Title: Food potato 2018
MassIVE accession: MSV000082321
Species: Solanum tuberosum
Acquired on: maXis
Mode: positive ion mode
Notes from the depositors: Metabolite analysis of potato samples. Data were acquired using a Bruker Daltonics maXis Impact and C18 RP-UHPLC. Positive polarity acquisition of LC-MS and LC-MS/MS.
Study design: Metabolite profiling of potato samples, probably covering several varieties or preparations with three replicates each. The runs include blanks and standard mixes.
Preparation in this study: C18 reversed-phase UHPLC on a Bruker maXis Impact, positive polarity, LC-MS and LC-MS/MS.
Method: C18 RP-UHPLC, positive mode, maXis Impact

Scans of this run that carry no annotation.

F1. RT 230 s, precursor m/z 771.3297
159.088|67.7
160.091|9.2
170.056|15.6
171.088|21.3
181.093|13.3
187.082|9.6
204.108|17.8
209.087|18.4
215.076|30.1
287.134|11.1
314.142|34.9
316.156|22.2
359.163|10.7
360.147|100.0
361.150|24.3
395.162|53.1
396.165|14.9
771.329|22.2

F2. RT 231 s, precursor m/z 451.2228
120.078|13.4
127.083|7.8
129.099|5.8
130.062|31.9
132.077|17.9
144.077|17.8
145.075|6.1
159.087|100.0
160.090|8.5
166.083|6.9
170.055|35.5
186.123|29.1
187.081|36.4
196.108|5.9
213.132|25.9
241.128|29.0
258.154|63.6
259.156|8.5

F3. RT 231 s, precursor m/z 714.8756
86.095|5.4
129.099|8.4
169.128|6.6
183.144|5.3
197.123|6.0
263.131|8.5
274.096|5.1
300.111|10.5
371.146|8.2
425.228|6.4
454.182|7.7
472.193|7.7
552.816|100.0
553.317|65.8
553.817|22.6
554.319|6.9
585.273|5.4
714.877|6.4

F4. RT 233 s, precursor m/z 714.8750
70.064|7.4
86.095|11.7
129.098|15.7
136.072|8.5
169.130|7.7
185.088|5.9
197.124|7.2
203.060|6.2
300.110|11.7
371.146|7.9
425.227|8.9
454.180|6.7
472.190|8.2
552.815|100.0
553.318|65.2
553.817|24.9
554.315|6.2
585.271|5.5

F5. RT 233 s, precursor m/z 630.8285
84.080|20.0
86.095|41.4
120.077|66.2
129.099|95.5
136.073|21.6
166.082|93.8
185.160|37.7
201.117|45.0
207.108|20.6
253.111|100.0
254.113|17.2
325.097|24.1
326.163|50.9
351.077|67.9
358.162|19.2
448.235|25.3
448.737|18.7
570.309|42.6

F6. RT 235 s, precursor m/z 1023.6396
110.069|17.0
120.079|18.5
129.099|24.5
159.088|36.2
221.098|72.1
243.127|14.2
249.092|100.0
250.093|14.7
320.127|31.9
435.151|97.9
436.153|17.0
487.314|16.4
1019.492|41.4
1019.993|60.4
1020.489|45.4
1020.992|16.9
1021.500|16.1
1023.641|73.9

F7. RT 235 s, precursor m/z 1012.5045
110.068|19.8
211.142|16.2
326.164|43.3
425.226|26.0
440.197|17.9
457.195|32.4
556.318|84.9
557.324|31.2
782.351|39.1
783.354|27.4
881.414|67.1
882.426|28.9
1009.183|16.9
1009.883|19.0
1010.139|20.4
1010.403|25.6
1010.637|20.6
1012.505|100.0

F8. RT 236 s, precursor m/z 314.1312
91.053|3.5
93.068|6.5
103.052|11.8
105.032|3.8
117.030|17.8
121.062|67.9
122.065|5.0
145.025|78.2
146.026|6.6
149.056|23.0
177.050|100.0
178.053|10.1
314.133|3.9

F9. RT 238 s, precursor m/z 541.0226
84.080|21.3
86.095|72.7
104.051|28.2
110.069|54.7
120.078|79.9
129.099|100.0
130.084|21.0
143.114|21.7
146.060|44.6
147.111|32.7
169.057|21.7
174.054|22.9
186.084|76.6
197.126|22.9
228.093|32.8
252.102|20.7
253.088|21.3
299.164|32.4

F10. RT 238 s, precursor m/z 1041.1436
110.069|17.5
120.079|13.4
130.063|22.6
155.077|14.4
159.088|46.9
175.103|30.3
233.121|15.2
249.091|14.7
261.118|15.9
318.140|13.9
349.159|16.7
377.147|42.7
435.214|18.9
448.182|31.5
563.208|100.0
564.213|24.5
990.368|16.2
1041.146|57.8

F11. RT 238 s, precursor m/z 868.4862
85.028|0.6
114.089|0.8
129.052|1.4
147.061|1.3
253.189|2.2
254.194|0.5
271.200|0.6
414.330|0.6
850.474|1.0
851.479|0.6
866.468|3.3
868.487|100.0

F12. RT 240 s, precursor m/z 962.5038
215.134|16.7
318.105|15.6
401.195|39.7
500.209|13.2
514.224|15.5
532.233|31.0
603.303|17.1
613.289|28.8
631.299|47.5
632.302|14.1
714.334|38.6
732.343|30.9
733.349|12.1
813.400|41.4
814.405|18.8
831.409|39.1
832.412|15.7
962.501|100.0

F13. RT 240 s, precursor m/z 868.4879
866.471|100.0
868.483|29.3

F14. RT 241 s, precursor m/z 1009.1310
120.079|20.0
130.062|17.4
136.073|9.7
155.078|13.6
159.088|39.2
175.104|20.0
221.098|49.4
233.123|18.0
249.092|82.7
250.094|9.4
261.116|9.6
318.138|9.5
320.128|28.8
435.154|100.0
435.210|9.8
436.156|20.8
958.359|8.8
1009.131|63.1

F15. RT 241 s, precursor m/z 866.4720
866.472|100.0

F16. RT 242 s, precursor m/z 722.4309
86.093|0.6
120.078|1.6
129.099|0.9
136.074|0.9
147.061|0.5
159.085|0.6
201.118|0.8
227.096|0.5
253.192|1.0
402.162|0.5
545.217|0.5
688.278|0.6
720.417|1.6
722.433|100.0

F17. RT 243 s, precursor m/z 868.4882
866.472|1.7
868.489|100.0

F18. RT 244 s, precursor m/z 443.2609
85.028|5.4
398.334|100.0
399.337|25.1
400.340|4.4

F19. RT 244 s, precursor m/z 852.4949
850.479|3.3
852.496|100.0

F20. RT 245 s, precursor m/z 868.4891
866.474|0.9
868.489|100.0

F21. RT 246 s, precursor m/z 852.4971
852.498|100.0
852.888|1.7
852.988|1.2

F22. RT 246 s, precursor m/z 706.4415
129.100|0.9
136.072|1.2
263.133|1.0
704.422|0.6
706.442|100.0

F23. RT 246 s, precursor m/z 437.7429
85.027|4.9
129.053|8.2
129.102|15.3
398.336|100.0
399.336|32.3
437.742|42.0

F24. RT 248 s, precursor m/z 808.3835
86.096|35.8
120.080|27.0
136.074|21.9
233.145|31.6
251.098|100.0
252.102|15.1
263.098|18.5
279.093|70.1
426.162|30.7
541.185|73.4
542.190|24.5
612.256|16.6
613.283|16.4
631.297|16.7
640.252|51.8
641.256|17.4
744.378|14.7
753.336|22.9

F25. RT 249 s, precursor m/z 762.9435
86.096|42.2
169.095|42.6
173.126|74.8
187.141|43.9
201.121|23.9
215.136|26.4
245.183|49.1
252.131|100.0
270.141|73.0
365.214|20.4
383.225|24.8
514.317|80.3
515.319|23.3
631.851|34.2
632.352|26.6
640.858|29.2
641.357|25.0
688.392|24.0

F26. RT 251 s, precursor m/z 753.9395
86.096|41.4
141.099|21.6
169.094|34.1
173.127|26.8
187.142|41.6
215.136|23.5
245.183|51.3
252.131|100.0
270.142|68.8
383.223|22.0
412.288|23.2
514.318|63.0
554.288|22.8
622.847|41.7
623.349|26.0
631.852|34.2
632.352|25.2
751.325|42.2

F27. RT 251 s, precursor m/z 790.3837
120.080|19.7
173.126|26.4
217.131|65.1
245.125|100.0
246.128|19.3
265.151|32.7
338.177|24.1
344.194|36.5
509.271|63.4
510.274|24.8
522.258|17.5
528.242|18.0
584.777|13.8
644.315|17.9
658.311|17.3
707.846|31.3
708.347|24.7
790.386|61.4

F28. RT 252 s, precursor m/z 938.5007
894.512|5.4
895.516|2.7
896.518|0.7
936.485|1.2
938.501|100.0

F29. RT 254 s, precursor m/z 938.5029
894.513|7.4
895.517|3.7
896.519|1.2
938.502|100.0

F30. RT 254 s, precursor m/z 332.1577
105.032|23.5
149.058|100.0
150.062|10.1
202.108|4.4

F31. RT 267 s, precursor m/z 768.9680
86.097|74.7
141.101|18.6
169.096|65.9
173.127|51.3
199.179|19.0
201.123|19.5
227.175|17.7
245.184|100.0
254.186|19.4
282.180|78.4
395.264|23.0
526.357|31.5
554.821|37.2
555.323|26.3
590.339|56.2
590.838|43.3
646.880|44.3
647.380|41.8

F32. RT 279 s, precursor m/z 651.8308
120.081|54.0
183.112|22.9
183.149|19.3
229.117|68.6
244.093|30.6
258.106|16.0
276.131|25.4
326.169|100.0
327.171|17.2
337.104|35.5
341.141|14.5
357.175|26.1
375.186|14.4
397.246|22.4
425.238|33.3
538.322|18.9
551.244|16.1
569.253|24.3

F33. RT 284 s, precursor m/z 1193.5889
138.054|23.1
204.085|34.1
228.134|95.4
315.129|25.4
357.178|39.1
426.158|23.4
471.214|25.0
542.256|100.0
543.258|26.6
655.340|67.2
656.341|27.1
660.392|22.5
687.435|22.9
739.359|20.6
756.386|40.2
887.519|27.4
986.590|19.4
1193.589|84.6

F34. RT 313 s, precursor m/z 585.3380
115.040|4.5
123.116|17.1
159.063|9.9
202.106|9.5
203.116|3.9
216.122|100.0
217.123|13.7
242.138|7.1
324.217|11.2
371.220|18.2
372.221|5.5
558.014|8.1
585.339|35.5

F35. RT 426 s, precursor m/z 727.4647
727.376|2.8
727.463|100.0

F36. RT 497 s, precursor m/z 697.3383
393.086|3.3
525.181|3.5
581.244|19.6
582.247|6.0
637.307|15.0
638.309|5.9
659.289|100.0
660.292|23.2

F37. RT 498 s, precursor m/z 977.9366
337.103|12.0
338.107|6.9
637.307|8.2
638.307|4.1
659.288|100.0
660.292|39.7
661.296|8.8

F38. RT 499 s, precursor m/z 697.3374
393.085|3.9
581.249|15.0
637.306|17.7
638.310|6.4
643.289|3.7
659.289|100.0
660.292|26.0

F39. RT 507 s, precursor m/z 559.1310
287.005|4.5
559.134|100.0

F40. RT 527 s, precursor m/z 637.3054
147.118|1.8
393.088|3.7
449.148|22.9
450.155|3.9
581.247|5.3
582.248|1.8
637.305|100.0

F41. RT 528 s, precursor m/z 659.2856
659.288|100.0

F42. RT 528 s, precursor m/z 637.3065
83.049|0.8
147.115|2.6
159.082|0.9
215.144|1.1
231.078|0.9
239.043|0.9
269.131|0.8
271.205|1.7
287.141|1.0
295.113|0.8
369.180|1.1
393.086|1.1
449.150|21.9
450.153|4.4
581.244|7.7
582.250|2.2
583.246|0.8
637.306|100.0

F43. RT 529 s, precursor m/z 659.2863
659.289|100.0

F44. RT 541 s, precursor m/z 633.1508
223.063|7.6
224.060|2.7
225.055|4.3
226.045|2.9
283.048|2.6
286.011|3.5
287.013|2.7
299.062|4.3
301.062|8.5
355.069|9.4
356.071|7.9
357.068|10.4
358.065|4.1
359.028|3.1
361.027|6.3
362.030|3.4
373.100|5.1
633.150|100.0

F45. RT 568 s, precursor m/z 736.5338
736.533|100.0

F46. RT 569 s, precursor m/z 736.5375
284.814|4.0
736.532|100.0

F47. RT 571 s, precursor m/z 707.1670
184.892|6.4
355.067|8.7
707.168|100.0

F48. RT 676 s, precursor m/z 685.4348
158.963|1.1
226.949|1.4
685.436|100.0
